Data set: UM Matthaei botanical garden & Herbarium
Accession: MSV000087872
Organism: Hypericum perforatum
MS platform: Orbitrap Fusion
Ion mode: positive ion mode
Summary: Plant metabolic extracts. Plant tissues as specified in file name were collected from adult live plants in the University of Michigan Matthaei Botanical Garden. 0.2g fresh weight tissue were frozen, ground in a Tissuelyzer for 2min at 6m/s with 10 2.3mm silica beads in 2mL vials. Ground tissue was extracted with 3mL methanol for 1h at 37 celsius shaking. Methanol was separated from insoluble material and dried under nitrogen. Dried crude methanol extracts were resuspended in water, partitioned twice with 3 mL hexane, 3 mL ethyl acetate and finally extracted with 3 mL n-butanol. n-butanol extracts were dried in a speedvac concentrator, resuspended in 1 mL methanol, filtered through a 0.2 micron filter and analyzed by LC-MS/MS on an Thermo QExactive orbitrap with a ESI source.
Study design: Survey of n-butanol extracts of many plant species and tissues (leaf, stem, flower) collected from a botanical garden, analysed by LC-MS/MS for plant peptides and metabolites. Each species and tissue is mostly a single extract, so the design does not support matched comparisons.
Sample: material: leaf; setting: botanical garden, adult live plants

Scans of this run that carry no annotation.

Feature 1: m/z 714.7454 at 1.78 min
# Minor [<15%]
82.924,162.820,240.840,242.925,290.848,326.887,342.862,394.873,410.847
# Intermediate [15-50%]
190.912,206.886
# Dominant [>50%]
122.925,258.899,274.874

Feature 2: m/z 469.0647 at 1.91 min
# Minor [<15%]
84.081,186.969,215.139,217.071,243.171,253.002,270.991,277.060,289.001,307.008,307.135,307.169,333.745,333.787,361.022,377.012,379.028,451.054
# Intermediate [15-50%]
295.069,343.011
# Dominant [>50%]
331.011,349.022

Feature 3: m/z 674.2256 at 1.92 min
# Minor [<15%]
139.039,182.082,205.050,285.076,301.071,309.076,313.073,325.069,327.088,384.144,411.107,447.111,465.118,617.160
# Intermediate [15-50%]
163.039,165.055,674.224
# Dominant [>50%]
70.066

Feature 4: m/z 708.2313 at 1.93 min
# Minor [<15%]
105.899,123.044,132.928,139.039,165.055,193.050,246.146,259.060,283.060,285.076,313.071,411.107,587.163
# Intermediate [15-50%]
163.039,273.075,297.076,301.071,435.108,453.118,605.166
# Dominant [>50%]
153.055,315.087

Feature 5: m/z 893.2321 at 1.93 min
# Minor [<15%]
123.044,127.039,139.039,247.061,271.060,273.076,283.060,291.087,313.071,314.074,433.091,451.102,571.126,890.448
# Intermediate [15-50%]
163.039,193.049,289.070,297.076,301.071,315.087,409.092
# Dominant [>50%]
153.055

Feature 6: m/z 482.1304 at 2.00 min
# Minor [<15%]
165.055,223.024,233.045,249.040,261.040,267.050,271.083,277.035,279.051,325.056,333.746,359.075,401.092,419.100,420.951,429.081,447.092,465.104
# Intermediate [15-50%]
123.044,295.045,297.060
# Dominant [>50%]
313.055

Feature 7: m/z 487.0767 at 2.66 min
# Minor [<15%]
82.935,98.976,116.986,143.002,161.012,243.018,261.029,271.063,285.028,311.042,322.156,333.727,333.767,369.092,420.987,487.081
# Intermediate [15-50%]
201.007,321.028
# Dominant [>50%]
219.018,237.028,369.049,387.060

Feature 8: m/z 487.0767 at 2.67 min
# Minor [<15%]
82.942,98.976,143.002,170.996,177.007,182.996,201.007,243.018,261.028,285.026,311.043,321.028,333.749,333.791,335.037,351.040,487.084
# Intermediate [15-50%]
161.012
# Dominant [>50%]
219.018,237.028,369.049,387.060

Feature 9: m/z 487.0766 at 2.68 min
# Minor [<15%]
98.976,128.986,143.002,158.997,161.013,243.018,261.029,285.031,311.042,321.028,333.747,333.785,333.867,335.037,351.040,420.947,487.081
# Intermediate [15-50%]
201.007
# Dominant [>50%]
219.018,237.028,369.049,387.060

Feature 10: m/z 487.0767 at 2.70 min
# Minor [<15%]
82.929,98.976,102.980,131.893,143.002,158.997,161.013,177.008,179.199,321.028,333.666,351.042
# Intermediate [15-50%]
201.008,333.713,335.036,487.083
# Dominant [>50%]
219.018,237.029,369.050,387.059

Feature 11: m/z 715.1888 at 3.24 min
# Minor [<15%]
56.915,82.935,147.044,163.039,165.082,169.026,185.021,197.042,271.022,271.049,333.699,333.736,343.083,364.726,654.553
# Intermediate [15-50%]
215.053
# Dominant [>50%]
361.089,377.085

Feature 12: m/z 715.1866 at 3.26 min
# Minor [<15%]
60.066,60.969,69.033,72.933,81.994,106.024,147.044,163.039,169.026,174.038,185.021,197.042,206.095,227.069,292.036,338.354,361.045,642.970
# Intermediate [15-50%]
215.053
# Dominant [>50%]
361.089,377.085
